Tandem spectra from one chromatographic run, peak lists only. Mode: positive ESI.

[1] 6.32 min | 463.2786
95.054 [397]
135.092 [555]
137.037 [464]
140.047 [2404]
149.073 [543]
165.069 [514]
168.045 [1848]
169.049 [457]
355.216 [4009]
356.219 [1105]
357.230 [1238]
460.350 [403]
461.352 [768]
463.279 [10000]

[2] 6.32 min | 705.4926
184.054 [10000]
185.055 [555]
335.210 [535]
391.238 [586]
463.265 [590]
547.360 [457]
549.376 [230]
575.354 [1492]
576.359 [608]
603.389 [274]
687.486 [245]
702.462 [363]
703.477 [884]
705.492 [1896]

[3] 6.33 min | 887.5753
184.055 [922]
259.155 [646]
473.229 [587]
515.241 [2325]
516.244 [1008]
547.270 [798]
575.263 [10000]
576.267 [3638]
577.267 [999]
869.571 [770]
870.564 [612]
884.592 [763]
885.560 [5337]
887.577 [5586]

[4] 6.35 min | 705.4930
184.054 [10000]
185.057 [525]
335.213 [650]
379.165 [361]
391.239 [508]
463.261 [966]
547.360 [329]
563.355 [316]
575.354 [3303]
576.357 [1425]
687.484 [610]
702.461 [403]
703.479 [1204]
705.493 [2250]

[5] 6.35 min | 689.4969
125.070 [158]
184.054 [449]
319.214 [141]
321.231 [192]
335.211 [1071]
336.212 [202]
377.263 [119]
391.238 [782]
392.246 [199]
548.538 [128]
560.360 [164]
686.471 [528]
687.482 [1840]
689.498 [10000]

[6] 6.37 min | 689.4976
109.074 [158]
184.054 [489]
208.188 [116]
319.211 [154]
321.231 [124]
335.211 [782]
336.217 [124]
377.260 [158]
391.239 [739]
530.528 [132]
548.539 [132]
686.472 [242]
687.479 [1780]
689.497 [10000]

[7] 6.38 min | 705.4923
184.054 [10000]
185.058 [565]
335.211 [453]
391.239 [379]
463.261 [462]
547.360 [663]
575.355 [3652]
576.359 [1689]
605.401 [1130]
606.406 [420]
687.481 [486]
702.465 [416]
703.475 [2064]
705.491 [2235]

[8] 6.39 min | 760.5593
138.068 [2822]
184.054 [10000]
257.213 [1653]
272.246 [2255]
274.239 [1262]
290.236 [1305]
308.247 [1464]
411.356 [1674]
429.367 [1742]
603.533 [5815]
604.539 [2141]
619.529 [2620]
757.484 [4404]
758.494 [2430]

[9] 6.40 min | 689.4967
135.092 [118]
184.054 [549]
319.213 [445]
321.226 [123]
335.211 [951]
336.212 [214]
375.246 [145]
391.238 [638]
392.240 [231]
548.539 [233]
549.378 [164]
686.467 [385]
687.481 [4116]
689.497 [10000]

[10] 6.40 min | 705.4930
124.974 [347]
184.054 [10000]
185.058 [416]
251.113 [330]
547.356 [561]
549.374 [349]
575.353 [2886]
576.358 [1066]
577.364 [392]
605.403 [2140]
606.407 [764]
702.461 [337]
703.477 [2494]
705.491 [1797]

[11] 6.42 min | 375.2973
157.078 [3054]
195.097 [2462]
207.100 [1748]
209.115 [2905]
211.130 [2086]
221.114 [1885]
222.122 [1909]
223.131 [3230]
235.132 [5356]
236.138 [1571]
249.149 [6987]
250.156 [7261]
251.163 [3713]
375.296 [10000]

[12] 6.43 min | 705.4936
184.054 [10000]
185.057 [530]
251.112 [474]
531.366 [567]
542.441 [1100]
547.358 [544]
549.375 [1127]
550.376 [616]
575.354 [678]
587.386 [530]
605.402 [3164]
606.405 [988]
703.478 [3184]
705.491 [1630]

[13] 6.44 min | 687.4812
184.054 [854]
208.187 [223]
282.266 [324]
319.216 [605]
320.221 [214]
335.211 [535]
375.244 [435]
391.240 [884]
392.244 [241]
530.531 [265]
548.538 [324]
599.390 [380]
685.466 [1309]
687.481 [10000]

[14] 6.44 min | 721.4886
184.053 [6138]
211.040 [2957]
251.111 [2488]
274.240 [3599]
323.136 [2239]
435.229 [7085]
491.257 [10000]
492.258 [3071]
547.360 [2563]
549.374 [5391]
589.336 [4119]
591.349 [3689]
719.494 [7251]
721.486 [7417]

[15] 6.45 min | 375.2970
157.080 [3596]
159.096 [1782]
195.098 [2479]
197.113 [1450]
207.098 [1854]
209.115 [3066]
221.114 [2302]
223.132 [3762]
234.123 [1621]
235.133 [4797]
249.149 [8286]
250.156 [5903]
251.163 [3464]
375.295 [10000]

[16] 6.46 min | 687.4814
184.054 [1042]
208.190 [199]
282.268 [267]
300.278 [203]
319.216 [718]
335.207 [388]
375.247 [303]
391.241 [520]
530.523 [255]
548.542 [286]
599.397 [259]
684.453 [201]
685.469 [1385]
687.482 [10000]

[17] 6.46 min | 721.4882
184.054 [7422]
295.140 [2756]
435.229 [10000]
436.235 [2742]
453.241 [2786]
491.258 [8843]
492.263 [2937]
549.375 [5361]
550.379 [2312]
589.334 [2539]
591.346 [3169]
718.496 [2581]
719.504 [6094]
721.485 [4119]

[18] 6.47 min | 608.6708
177.035 [340]
282.302 [140]
296.320 [1935]
297.323 [332]
300.313 [227]
352.386 [1727]
353.390 [490]
356.381 [221]
507.365 [149]
547.237 [221]
590.661 [499]
591.667 [220]
605.430 [146]
608.669 [10000]

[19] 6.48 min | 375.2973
157.079 [5254]
195.098 [1741]
207.101 [1899]
208.108 [1993]
209.115 [3784]
211.131 [2493]
223.132 [3491]
235.133 [7988]
236.137 [1820]
249.149 [7207]
250.157 [7490]
251.165 [4470]
252.169 [1627]
375.297 [10000]

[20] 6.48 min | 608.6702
145.006 [198]
177.035 [859]
296.320 [2454]
297.323 [297]
300.317 [222]
324.350 [159]
352.385 [1857]
353.390 [514]
356.381 [355]
507.365 [276]
547.230 [360]
590.658 [581]
591.662 [259]
608.671 [10000]

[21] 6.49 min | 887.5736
259.156 [931]
473.231 [659]
515.243 [3167]
516.242 [1051]
547.269 [876]
548.276 [510]
575.264 [10000]
576.267 [4639]
577.266 [757]
869.563 [1099]
870.569 [615]
884.598 [652]
885.561 [6157]
887.576 [6406]

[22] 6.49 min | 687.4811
184.054 [2352]
208.189 [545]
282.267 [692]
317.201 [469]
319.215 [807]
331.180 [499]
375.244 [444]
391.236 [648]
530.533 [417]
548.538 [496]
597.369 [505]
666.639 [492]
685.467 [2842]
687.482 [10000]

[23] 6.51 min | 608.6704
145.006 [649]
177.035 [2986]
178.039 [295]
296.320 [2086]
297.323 [445]
300.315 [236]
352.386 [1981]
353.389 [488]
356.380 [215]
507.363 [458]
547.265 [157]
590.658 [672]
591.660 [358]
608.669 [10000]

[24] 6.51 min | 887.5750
259.158 [373]
459.214 [395]
473.230 [687]
515.242 [2769]
516.246 [852]
547.270 [567]
575.265 [10000]
576.267 [4009]
577.271 [636]
869.564 [1010]
870.563 [670]
884.592 [701]
885.560 [5381]
887.575 [6030]

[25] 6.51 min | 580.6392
268.285 [634]
296.319 [1714]
297.323 [528]
311.283 [392]
324.354 [1685]
325.355 [282]
328.346 [298]
352.385 [867]
368.342 [1403]
369.350 [241]
562.625 [687]
563.635 [261]
578.656 [1029]
580.638 [10000]

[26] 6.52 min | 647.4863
184.052 [1581]
195.081 [2300]
207.080 [1407]
277.202 [1506]
279.222 [1792]
291.181 [1420]
317.198 [1333]
319.212 [7778]
321.229 [4285]
349.226 [8350]
350.233 [1631]
644.457 [2666]
645.468 [10000]
647.485 [9053]

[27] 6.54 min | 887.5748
184.056 [424]
459.216 [472]
473.233 [646]
515.241 [2463]
516.241 [897]
547.269 [581]
575.265 [10000]
576.267 [3762]
577.271 [495]
869.561 [714]
870.567 [620]
884.597 [508]
885.558 [5537]
887.576 [5889]

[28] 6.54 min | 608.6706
145.005 [395]
177.034 [2569]
296.320 [1695]
297.324 [580]
352.385 [1921]
353.389 [558]
460.219 [635]
461.228 [805]
507.363 [842]
547.268 [6503]
548.271 [2349]
549.274 [470]
590.658 [659]
608.670 [10000]

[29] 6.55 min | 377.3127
107.057 [852]
142.053 [1143]
149.110 [1136]
155.063 [680]
157.079 [10000]
158.084 [1129]
159.095 [5752]
160.100 [596]
171.096 [981]
197.113 [861]
211.132 [624]
251.166 [822]
252.173 [798]
377.314 [5630]

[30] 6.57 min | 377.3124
83.056 [723]
149.110 [902]
157.079 [10000]
158.084 [881]
159.095 [4253]
163.125 [871]
171.096 [1110]
197.114 [737]
237.149 [811]
250.157 [748]
251.165 [1464]
252.171 [790]
253.180 [857]
377.313 [6382]

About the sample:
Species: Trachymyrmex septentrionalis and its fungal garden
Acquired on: impact HD
Chamber: top
Latitude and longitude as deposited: 39.71 N, 74.56 W
Extract: dichloromethane:methanol 2:1
Material: fungus garden
Study: Trachymyrmex septentrionalis fungus gardens - NJ2017-NC2019
Keywords: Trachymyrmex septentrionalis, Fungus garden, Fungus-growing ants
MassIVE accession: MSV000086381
